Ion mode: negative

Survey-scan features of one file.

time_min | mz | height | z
6.07 | 183.018 | 1.5e1 | -
6.10 | 753.223 | 1.4e1 | -
6.10 | 572.234 | 6.1e0 | -
6.11 | 183.014 | 1.6e1 | -
6.11 | 206.974 | 1.5e1 | -
6.11 | 144.921 | 6.1e0 | -
6.11 | 225.111 | 2.7e1 | -
6.11 | 125.929 | 6.2e0 | -
6.11 | 531.270 | 4.1e0 | -
6.12 | 174.877 | 8.9e0 | -
6.12 | 133.011 | 5.6e0 | -
6.13 | 565.342 | 6.1e0 | -
6.15 | 519.312 | 2.4e1 | -
6.15 | 162.988 | 1.1e1 | -
6.16 | 102.948 | 2.5e1 | -
6.16 | 100.931 | 1.0e1 | -
6.16 | 664.295 | 4.1e0 | -
6.17 | 115.920 | 2.5e1 | -
6.17 | 134.900 | 5.1e0 | -
6.18 | 837.301 | 1.1e1 | -
6.18 | 118.993 | 7.1e0 | -
6.19 | 663.271 | 1.1e1 | -
6.19 | 118.936 | 6.1e0 | -
6.20 | 852.338 | 1.2e1 | -
6.22 | 127.870 | 8.3e0 | -
6.22 | 875.252 | 7.1e0 | -
6.22 | 692.088 | 5.1e0 | -
6.23 | 607.380 | 1.4e1 | -
6.23 | 145.932 | 1.4e1 | -
6.23 | 854.331 | 7.1e0 | -
6.24 | 512.204 | 6.5e0 | -
6.24 | 603.344 | 3.0e0 | -
6.25 | 206.971 | 1.4e1 | -
6.26 | 218.862 | 8.1e0 | -
6.26 | 341.101 | 6.1e0 | -
6.27 | 520.317 | 2.2e1 | -
6.27 | 162.984 | 1.5e1 | -
6.28 | 690.088 | 1.1e1 | -
6.28 | 824.316 | 6.1e0 | -
6.29 | 753.329 | 8.1e0 | -
6.30 | 833.344 | 9.1e0 | -
6.31 | 803.309 | 3.3e1 | -
6.31 | 125.871 | 1.5e1 | -
6.31 | 117.926 | 1.4e1 | -
6.31 | 135.901 | 8.1e0 | -
6.32 | 849.331 | 5.1e0 | -
6.33 | 804.323 | 1.2e1 | -
6.33 | 160.844 | 5.1e0 | -
6.33 | 165.901 | 4.1e0 | -
6.34 | 103.920 | 2.0e1 | -
6.34 | 677.126 | 1.4e1 | -
6.34 | 393.034 | 1.1e1 | -
6.34 | 101.939 | 7.2e0 | -
6.34 | 551.113 | 6.1e0 | -
6.35 | 112.982 | 5.1e0 | -
6.36 | 100.937 | 1.2e1 | -
6.36 | 133.014 | 1.0e1 | -
6.36 | 663.280 | 8.1e0 | -
6.37 | 438.028 | 2.7e1 | -
6.37 | 115.918 | 2.2e1 | -
6.37 | 531.266 | 4.1e0 | -
6.38 | 641.112 | 3.7e1 | -
6.38 | 179.108 | 2.8e1 | -
6.38 | 114.999 | 5.1e0 | -
6.38 | 853.304 | 5.1e0 | -
6.39 | 187.857 | 1.0e1 | -
6.40 | 606.364 | 6.1e0 | -
6.41 | 647.271 | 8.1e0 | -
6.41 | 691.264 | 5.1e0 | -
6.42 | 678.289 | 3.2e1 | -
6.42 | 115.922 | 1.8e1 | -
6.42 | 438.017 | 1.7e1 | -
6.42 | 595.111 | 1.3e1 | -
6.42 | 134.986 | 1.0e1 | -
6.42 | 174.882 | 4.8e0 | -
6.43 | 596.133 | 7.1e0 | -
6.44 | 605.357 | 2.2e1 | -
6.44 | 134.890 | 1.3e1 | -
6.45 | 545.346 | 8.1e0 | -
6.46 | 152.906 | 4.1e0 | -
6.46 | 777.180 | 4.1e0 | -
6.49 | 145.931 | 1.2e1 | -
6.49 | 561.316 | 1.2e1 | -
6.50 | 125.871 | 1.7e1 | -
6.51 | 134.991 | 1.2e1 | -
6.51 | 610.077 | 1.0e1 | -
6.52 | 605.342 | 2.4e1 | -
6.52 | 144.923 | 1.2e1 | -
6.52 | 659.282 | 8.1e0 | -
6.53 | 218.867 | 7.1e0 | -
6.53 | 262.871 | 6.1e0 | -
6.54 | 174.863 | 8.3e0 | -
6.55 | 117.925 | 2.4e1 | -
6.55 | 162.845 | 6.1e0 | -
6.55 | 984.349 | 5.1e0 | -
6.56 | 103.922 | 1.4e1 | -
6.57 | 115.919 | 2.3e1 | -
6.57 | 100.930 | 1.3e1 | -
6.58 | 603.340 | 2.3e1 | -
6.58 | 471.189 | 1.9e1 | -
6.59 | 160.847 | 7.0e0 | -
6.59 | 114.934 | 5.1e0 | -
6.60 | 659.258 | 1.0e1 | -
6.60 | 675.269 | 1.3e1 | -
6.61 | 127.877 | 1.4e1 | -
6.61 | 587.324 | 4.7e0 | -
6.62 | 162.975 | 1.2e1 | -
6.63 | 118.992 | 8.1e0 | -
6.65 | 134.992 | 9.1e0 | -
6.66 | 183.011 | 1.4e1 | -
6.66 | 675.281 | 9.1e0 | -
6.66 | 178.975 | 1.4e1 | -
6.66 | 678.147 | 5.1e0 | -
6.67 | 215.870 | 5.1e0 | -
6.69 | 127.867 | 1.3e1 | -
6.70 | 115.921 | 2.8e1 | -
6.70 | 851.332 | 5.0e0 | -
6.71 | 534.064 | 9.1e0 | -
6.71 | 125.931 | 8.4e0 | -
6.72 | 135.901 | 5.1e0 | -
6.73 | 162.979 | 9.1e0 | -
6.74 | 134.987 | 1.2e1 | -
6.75 | 102.949 | 2.6e1 | -
6.78 | 183.011 | 1.4e1 | -
6.79 | 603.335 | 1.7e1 | -
6.79 | 751.407 | 8.1e0 | -
6.79 | 118.995 | 7.1e0 | -
6.80 | 543.317 | 1.0e1 | -
6.80 | 162.927 | 4.1e0 | -
6.82 | 141.870 | 9.1e0 | -
6.82 | 160.848 | 6.9e0 | -
6.83 | 134.989 | 1.1e1 | -
6.83 | 189.867 | 4.4e0 | -
6.84 | 162.980 | 8.1e0 | -
6.84 | 869.322 | 4.1e0 | -
6.85 | 206.971 | 2.2e1 | -
6.85 | 100.935 | 1.2e1 | -
6.85 | 190.921 | 7.1e0 | -
6.86 | 144.924 | 1.1e1 | -
6.86 | 159.877 | 3.0e0 | -
6.86 | 693.333 | 3.0e0 | -
6.87 | 117.933 | 1.2e1 | -
6.87 | 143.868 | 4.1e0 | -
6.88 | 657.251 | 7.1e0 | -
6.89 | 174.869 | 7.1e0 | -
6.90 | 173.870 | 1.8e1 | -
6.90 | 183.016 | 1.3e1 | -
6.91 | 162.985 | 1.8e1 | -
6.91 | 445.145 | 9.1e0 | -
6.92 | 123.902 | 8.1e0 | -
6.92 | 134.896 | 8.1e0 | -
6.93 | 102.946 | 2.5e1 | -
6.93 | 100.934 | 1.5e1 | -
6.95 | 117.928 | 1.6e1 | -
6.95 | 206.973 | 1.6e1 | -
6.95 | 173.875 | 1.0e1 | -
6.95 | 821.295 | 7.3e0 | -
6.96 | 183.010 | 1.6e1 | -
6.96 | 146.937 | 1.6e1 | -
6.96 | 101.938 | 9.1e0 | -
6.98 | 749.398 | 1.2e1 | -
6.98 | 543.311 | 6.1e0 | -
6.98 | 586.305 | 4.1e0 | -
7.01 | 115.923 | 2.0e1 | -
7.01 | 151.883 | 7.1e0 | -
7.02 | 187.850 | 7.1e0 | -
7.02 | 604.334 | 4.2e0 | -
7.03 | 118.983 | 5.1e0 | -
7.04 | 117.925 | 1.3e1 | -
7.04 | 819.301 | 7.1e0 | -
7.04 | 135.900 | 6.1e0 | -
7.04 | 101.932 | 5.1e0 | -
7.04 | 585.325 | 2.0e0 | -
7.05 | 134.988 | 1.0e1 | -
7.05 | 678.133 | 6.1e0 | -
7.05 | 141.865 | 6.1e0 | -
7.06 | 125.876 | 2.0e1 | -
7.07 | 115.919 | 2.9e1 | -
7.07 | 103.922 | 2.1e1 | -
7.07 | 146.888 | 3.0e0 | -
7.08 | 144.923 | 1.3e1 | -
7.08 | 145.930 | 1.2e1 | -
7.09 | 162.980 | 1.0e1 | -
7.10 | 162.983 | 1.2e1 | -
7.10 | 129.862 | 4.1e0 | -
7.11 | 112.986 | 6.1e0 | -
7.12 | 134.895 | 1.5e1 | -
7.12 | 352.855 | 5.4e0 | -
7.15 | 117.927 | 1.6e1 | -
7.16 | 114.937 | 1.3e1 | -
7.17 | 115.920 | 3.2e1 | -
7.17 | 101.945 | 1.0e1 | -
7.18 | 129.873 | 9.4e0 | -
7.19 | 217.860 | 9.6e0 | -
7.20 | 174.884 | 9.8e0 | -
7.20 | 164.845 | 4.1e0 | -
7.20 | 469.769 | 4.1e0 | -
7.21 | 123.903 | 6.7e0 | -
7.22 | 207.840 | 7.9e0 | -
7.24 | 102.949 | 2.4e1 | -
